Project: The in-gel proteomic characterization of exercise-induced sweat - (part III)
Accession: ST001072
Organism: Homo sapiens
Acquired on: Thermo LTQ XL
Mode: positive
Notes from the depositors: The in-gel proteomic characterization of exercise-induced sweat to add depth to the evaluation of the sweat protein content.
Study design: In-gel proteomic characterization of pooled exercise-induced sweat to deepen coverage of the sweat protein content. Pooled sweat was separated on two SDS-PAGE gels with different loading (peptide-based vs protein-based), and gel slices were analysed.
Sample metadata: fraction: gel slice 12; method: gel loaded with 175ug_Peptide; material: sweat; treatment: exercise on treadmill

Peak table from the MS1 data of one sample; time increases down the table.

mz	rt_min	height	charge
430.088	32.77	2.0e3	-
1423.395	32.80	4.5e3	-
1284.574	32.80	2.7e3	-
1567.816	32.84	4.3e3	-
1187.009	32.84	4.3e3	-
561.010	32.84	2.9e3	-
605.326	33.00	5.1e3	-
1194.532	33.00	4.6e3	-
1571.220	33.00	4.5e3	-
1115.595	33.00	3.1e3	-
547.011	33.16	5.2e3	-
1630.653	33.16	3.9e3	-
401.251	33.32	4.4e3	-
409.036	33.32	2.0e3	-
1731.732	33.48	4.3e3	-
1581.670	33.48	3.1e3	-
575.283	33.64	4.3e3	-
842.401	33.80	5.1e3	-
488.251	33.80	5.0e3	1
1361.084	33.80	4.1e3	-
1360.832	33.95	4.0e3	-
1731.896	34.10	4.4e3	-
868.891	34.26	3.1e3	-
1729.895	34.87	5.3e3	-
1571.218	34.87	4.9e3	-
711.341	35.02	5.8e3	-
1730.228	35.02	5.4e3	-
367.173	35.02	3.6e3	-
516.220	35.02	3.2e3	-
1829.100	35.32	4.6e3	-
883.371	35.63	5.2e3	-
576.953	35.63	5.1e3	-
1729.564	35.63	5.0e3	-
1360.329	35.63	4.1e3	-
1570.617	35.93	5.6e3	-
1571.219	35.93	5.2e3	-
566.998	36.25	4.7e3	-
376.899	36.25	3.7e3	-
360.028	36.40	4.5e3	-
1360.581	36.40	4.3e3	-
